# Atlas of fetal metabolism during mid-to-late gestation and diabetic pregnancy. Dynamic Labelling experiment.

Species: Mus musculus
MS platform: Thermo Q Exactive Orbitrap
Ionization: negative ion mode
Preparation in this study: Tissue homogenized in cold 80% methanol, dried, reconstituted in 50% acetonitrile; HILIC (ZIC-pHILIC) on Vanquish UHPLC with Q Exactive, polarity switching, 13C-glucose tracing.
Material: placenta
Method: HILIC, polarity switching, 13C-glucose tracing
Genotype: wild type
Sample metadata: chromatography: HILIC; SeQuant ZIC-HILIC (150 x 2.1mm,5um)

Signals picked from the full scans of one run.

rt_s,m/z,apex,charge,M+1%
250,84.008,3.7e4,-,-
250,172.060,3.1e4,-,-
250,227.086,3.0e4,-,-
250,235.081,2.9e4,-,-
250,233.083,2.8e4,-,-
250,174.039,2.6e4,-,-
250,116.958,2.5e4,-,-
254,291.088,2.0e5,-,-
254,89.032,1.4e5,-,-
254,223.038,1.1e5,-,-
254,387.076,9.1e4,-,-
254,157.012,8.3e4,-,-
254,273.985,4.2e4,-,-
254,205.159,1.7e4,-,-
257,258.920,2.3e5,-,-
257,317.124,1.2e5,-,-
257,198.112,6.8e4,-,-
257,244.129,6.2e4,-,-
257,359.123,6.0e4,-,-
257,176.070,5.0e4,-,-
257,159.028,4.3e4,-,-
257,166.060,3.5e4,-,-
257,330.130,3.3e4,-,-
257,375.021,3.1e4,-,-
257,171.040,2.7e4,-,-
257,201.051,2.6e4,-,-
257,260.917,2.5e4,-,-
257,292.191,1.8e4,-,-
257,157.076,1.7e4,-,-
260,298.023,1.4e5,-,-
260,226.082,1.4e5,-,-
260,73.028,1.0e5,-,-
260,270.101,9.4e4,-,-
260,161.044,8.9e4,-,-
260,230.113,7.4e4,-,-
260,360.070,7.1e4,-,-
260,174.076,5.3e4,-,-
260,142.995,5.1e4,-,-
260,130.079,4.4e4,-,-
260,164.954,3.8e4,-,-
260,120.055,3.7e4,-,-
260,235.038,3.7e4,-,-
260,202.028,3.3e4,-,-
260,281.150,2.2e4,-,-
260,291.199,2.1e4,-,-
263,130.080,9.8e4,-,-
263,79.955,8.8e4,-,-
263,106.979,6.4e4,-,-
263,144.974,6.1e4,-,-
263,173.983,4.5e4,-,-
263,670.338,3.6e4,-,-
263,196.064,2.8e4,-,-
263,224.090,2.8e4,-,-
263,220.092,2.2e4,-,-
266,178.053,5.2e4,-,-
266,150.016,4.4e4,-,-
266,308.124,3.9e4,-,-
266,229.058,2.5e4,-,-
266,584.302,2.5e4,-,-
266,269.248,2.3e4,-,-
266,103.013,2.2e4,-,-
266,130.102,2.1e4,-,-
266,231.097,1.7e4,-,-
273,131.083,8.0e4,-,-
273,253.037,5.7e4,-,-
273,149.044,4.8e4,-,-
273,166.060,3.0e4,-,-
273,226.107,2.3e4,-,-
273,337.085,1.9e4,-,-
273,118.065,1.9e4,-,-
273,297.242,1.6e4,-,-
273,194.081,1.3e4,-,-
273,342.082,1.3e4,-,-
276,196.071,1.9e5,1,7
276,158.081,1.1e5,-,-
276,322.113,9.5e4,-,-
276,176.055,9.4e4,-,-
276,130.090,6.8e4,-,-
276,128.029,6.3e4,-,-
276,188.091,5.6e4,-,-
276,130.092,5.6e4,-,-
276,184.071,5.0e4,-,-
276,173.092,4.7e4,-,-
276,140.082,4.6e4,-,-
276,177.033,3.7e4,-,-
276,130.094,3.4e4,-,-
276,134.034,3.0e4,-,-
276,96.008,2.9e4,-,-
276,136.006,2.6e4,-,-
276,152.047,2.5e4,-,-
276,248.077,2.5e4,-,-
276,116.077,2.4e4,-,-
276,302.051,2.3e4,-,-
276,176.091,2.3e4,-,-
276,200.103,2.1e4,-,-
276,283.132,2.0e4,-,-
276,122.071,1.9e4,-,-
276,208.027,1.7e4,-,-
276,150.055,1.4e4,-,-
276,282.097,1.4e4,-,-
276,245.113,1.4e4,-,-
279,202.107,2.1e5,1,12
279,139.050,9.1e4,-,-
279,187.084,7.3e4,-,-
279,334.077,5.4e4,-,-
279,267.034,4.2e4,-,-
279,129.031,3.8e4,-,-
279,170.044,2.6e4,-,-
279,220.118,2.2e4,-,-
279,247.165,1.9e4,-,-
279,310.129,1.9e4,-,-
279,181.061,1.7e4,-,-
279,170.094,1.5e4,-,-
279,168.065,1.5e4,-,-
279,143.081,1.4e4,-,-
279,149.985,1.3e4,-,-
282,160.096,1.1e5,-,-
282,264.108,8.8e4,-,-
282,158.117,7.3e4,-,-
282,126.904,7.1e4,-,-
282,82.028,5.9e4,-,-
282,253.049,5.2e4,-,-
282,966.580,4.9e4,1,38
282,615.343,4.4e4,-,-
282,199.071,3.6e4,-,-
282,732.423,3.4e4,-,-
282,384.151,3.4e4,-,-
282,182.048,3.3e4,-,-
282,406.133,2.8e4,-,-
282,212.059,2.7e4,-,-
282,143.045,2.7e4,-,-
282,107.024,2.2e4,-,-
282,186.076,2.2e4,-,-
282,121.039,2.0e4,-,-
282,110.071,1.6e4,-,-
282,470.187,1.5e4,-,-
282,191.001,1.5e4,-,-
285,215.103,6.2e4,-,-
285,201.112,4.5e4,-,-
285,849.501,4.3e4,1,51
285,156.065,3.7e4,-,-
285,381.187,3.2e4,-,-
285,498.265,2.9e4,-,-
285,244.118,2.6e4,-,-
285,215.091,2.6e4,-,-
285,262.144,1.9e4,-,-
285,243.086,1.7e4,-,-
285,328.154,1.6e4,-,-
285,241.071,1.4e4,-,-
285,114.957,1.4e4,-,-
285,289.055,1.4e4,-,-
288,126.018,2.2e5,-,-
288,144.029,2.2e5,-,-
288,310.096,1.5e5,1,12
288,182.012,9.9e4,-,-
288,116.075,8.5e4,-,-
288,118.049,8.4e4,-,-
288,134.081,5.0e4,-,-
288,325.113,4.4e4,-,-
288,148.036,4.3e4,-,-
288,116.074,3.8e4,-,-
288,190.053,3.6e4,-,-
288,146.050,3.1e4,-,-
288,268.070,3.0e4,-,-
288,235.007,2.9e4,-,-
288,211.108,2.8e4,-,-
288,162.076,2.8e4,-,-
288,116.064,2.8e4,-,-
288,158.125,2.0e4,-,-
288,434.210,1.9e4,-,-
288,116.933,1.6e4,-,-
288,964.525,1.5e4,-,-
288,196.096,1.3e4,-,-
291,88.039,2.0e5,-,-
291,253.018,1.7e5,-,-
291,880.543,1.5e5,1,38
291,763.464,1.2e5,1,32
291,646.386,8.4e4,1,26
291,298.096,8.1e4,-,-
291,265.122,7.5e4,-,-
291,295.150,6.4e4,-,-
291,185.092,6.3e4,-,-
291,307.083,6.0e4,-,-
291,997.622,5.9e4,1,50
291,86.023,5.8e4,-,-
291,70.028,4.9e4,-,-
291,117.067,4.3e4,-,-
291,252.022,4.0e4,-,-
291,137.023,3.2e4,-,-
291,146.049,2.8e4,-,-
291,168.040,2.5e4,-,-
291,441.241,2.3e4,-,-
291,319.076,2.1e4,-,-
291,265.093,1.9e4,-,-
291,192.102,1.8e4,-,-
291,242.102,1.8e4,-,-
291,306.087,1.7e4,-,-
291,277.073,1.6e4,-,-
291,223.108,1.6e4,-,-
294,98.023,2.1e5,-,-
294,100.039,1.9e5,-,-
294,322.059,1.9e5,1,12
294,145.060,1.3e5,-,-
294,104.034,1.2e5,-,-
294,127.050,9.6e4,-,-
294,84.044,9.4e4,-,-
294,116.066,9.2e4,-,-
294,304.084,8.5e4,-,-
294,123.901,7.5e4,-,-
294,529.307,7.2e4,1,30
294,230.102,6.7e4,-,-
294,157.097,5.2e4,-,-
294,201.087,3.2e4,-,-
294,125.899,3.1e4,-,-
294,312.111,2.4e4,-,-
294,303.087,2.1e4,-,-
294,321.099,1.9e4,-,-
294,125.071,1.5e4,-,-
297,195.043,1.6e5,-,-
297,176.001,6.3e4,-,-
297,369.132,6.2e4,-,-
297,174.016,5.4e4,-,-
297,173.081,5.1e4,-,-
297,125.989,3.4e4,-,-
297,213.076,2.5e4,-,-
297,447.208,2.4e4,-,-
297,123.055,2.3e4,-,-
297,343.113,2.3e4,-,-
297,134.864,1.8e4,-,-
297,111.044,1.8e4,-,-
297,730.368,1.7e4,-,-
297,163.112,1.3e4,-,-
297,122.031,1.2e4,-,-
297,127.896,1.2e4,-,-
301,116.049,2.3e5,-,-
301,320.160,2.3e5,1,21
301,366.103,9.6e4,-,-
301,142.065,7.8e4,-,-
301,141.065,7.5e4,-,-
301,154.050,7.4e4,-,-
301,159.091,5.2e4,-,-
301,208.985,4.8e4,-,-
301,106.979,4.6e4,-,-
301,110.060,3.5e4,-,-
301,204.079,3.3e4,-,-
301,390.133,3.1e4,-,-
301,158.044,2.8e4,-,-
301,396.187,2.6e4,-,-
301,250.056,2.3e4,-,-
301,210.043,2.3e4,-,-
301,155.081,2.3e4,-,-
301,209.023,2.1e4,-,-
301,167.034,1.5e4,-,-
301,89.041,1.2e4,-,-
304,203.066,2.2e5,1,7
304,414.169,1.8e5,1,19
304,221.065,1.7e5,1,10
304,278.124,1.3e5,1,14
304,182.056,1.1e5,-,-
304,337.043,9.1e4,-,-
304,429.153,8.6e4,-,-
304,155.045,8.3e4,-,-
304,219.097,6.9e4,-,-
304,192.032,6.8e4,-,-
304,185.021,6.4e4,-,-
304,186.112,5.5e4,-,-
304,241.038,5.0e4,-,-
304,297.045,3.7e4,-,-
304,158.060,3.5e4,-,-
304,365.134,3.4e4,-,-
304,242.042,3.2e4,-,-
304,256.093,2.6e4,-,-
304,418.182,2.5e4,-,-
304,249.054,1.6e4,-,-
304,269.211,1.4e4,-,-
304,234.134,1.4e4,-,-
307,265.056,6.2e4,-,-
307,392.125,4.6e4,-,-
307,166.060,3.5e4,-,-
307,404.166,2.8e4,-,-
307,457.155,2.2e4,-,-
307,193.034,1.9e4,-,-
307,275.934,1.7e4,-,-
307,94.982,1.3e4,-,-
310,136.039,1.9e5,-,-
310,198.953,1.4e5,-,-
310,276.931,6.8e4,-,-
310,92.049,2.0e4,-,-
310,328.924,1.9e4,-,-
310,176.031,1.8e4,-,-
310,132.922,1.8e4,-,-
310,154.958,1.5e4,-,-
310,92.024,1.4e4,-,-
310,107.043,1.2e4,-,-
313,371.973,1.9e5,-,-
313,391.031,1.5e5,-,-
313,251.003,8.4e4,-,-
313,363.073,7.7e4,-,-
313,180.032,6.2e4,-,-
313,213.000,5.7e4,-,-
313,217.015,4.2e4,-,-
313,197.957,4.1e4,-,-
313,173.025,3.9e4,-,-
313,402.106,3.6e4,-,-
313,155.014,3.4e4,-,-
313,393.083,3.2e4,-,-
313,345.011,2.4e4,-,-
313,185.043,2.1e4,-,-
313,362.076,2.0e4,-,-
313,199.953,1.5e4,-,-
317,157.024,2.1e5,-,-
317,113.034,2.0e5,-,-
317,293.996,1.8e5,-,-
317,242.077,1.6e5,1,10
317,246.056,6.0e4,-,-
317,450.947,4.5e4,-,-
317,199.037,4.2e4,-,-
317,379.067,4.2e4,-,-
317,232.992,3.5e4,-,-
317,138.986,2.9e4,-,-
317,224.012,2.3e4,-,-
317,250.006,2.0e4,-,-
317,110.035,2.0e4,-,-
317,248.053,1.9e4,-,-
317,258.055,1.8e4,-,-
317,264.059,1.6e4,-,-
317,159.028,1.5e4,-,-
317,202.118,1.3e4,-,-
317,310.970,1.3e4,-,-
320,259.129,1.6e5,1,10
320,232.924,8.3e4,-,-
320,256.058,5.6e4,-,-
320,292.166,4.7e4,-,-
320,223.027,4.1e4,-,-
320,108.019,2.7e4,-,-
320,152.022,2.6e4,-,-
320,281.111,2.4e4,-,-
320,419.062,1.4e4,-,-
320,375.021,1.3e4,-,-
323,265.043,6.0e4,-,-
323,390.980,6.0e4,-,-
323,293.114,6.0e4,-,-
323,455.083,5.9e4,-,-
323,220.935,4.7e4,-,-
323,437.073,4.0e4,-,-
323,116.074,3.0e4,-,-
323,183.040,2.6e4,-,-
323,127.039,2.6e4,-,-
323,219.076,2.1e4,-,-
323,124.970,2.0e4,-,-
323,126.055,1.9e4,-,-
323,336.059,1.5e4,-,-
323,227.999,1.3e4,-,-
327,171.065,1.4e5,1,9
327,150.041,7.5e4,-,-
327,116.066,5.5e4,-,-
327,81.044,4.7e4,-,-
327,181.035,4.1e4,-,-
327,233.077,3.8e4,-,-
327,225.098,3.7e4,-,-
327,470.007,3.3e4,-,-
327,392.030,2.7e4,-,-
327,228.931,2.1e4,-,-
327,217.107,1.9e4,-,-
327,454.086,1.9e4,-,-
327,389.984,1.8e4,-,-
327,116.077,1.8e4,-,-
327,279.906,1.8e4,-,-
327,217.071,1.7e4,-,-
327,491.989,1.6e4,-,-
327,255.109,1.6e4,-,-
327,218.066,1.5e4,-,-
327,140.034,1.3e4,-,-
327,241.071,1.1e4,-,-
330,139.006,2.0e5,-,-
330,258.920,1.9e5,-,-
330,140.985,1.5e5,-,-
330,220.082,8.5e4,-,-
330,127.075,8.3e4,-,-
330,336.897,8.2e4,1,26
330,443.123,7.2e4,-,-
330,215.046,6.3e4,-,-
330,214.082,6.1e4,-,-
330,249.007,5.3e4,-,-
330,125.034,4.3e4,-,-
330,355.097,3.8e4,-,-
330,161.008,3.5e4,-,-
330,259.920,3.1e4,-,-
330,225.054,3.1e4,-,-
330,320.894,3.1e4,-,-
330,174.976,2.8e4,-,-
330,171.040,2.8e4,-,-
330,345.022,2.5e4,-,-
330,260.917,2.3e4,-,-
330,364.083,2.3e4,-,-
330,289.085,1.8e4,-,-
330,221.080,1.7e4,-,-
330,290.028,1.6e4,-,-
330,172.060,1.5e4,-,-
330,94.982,1.5e4,-,-
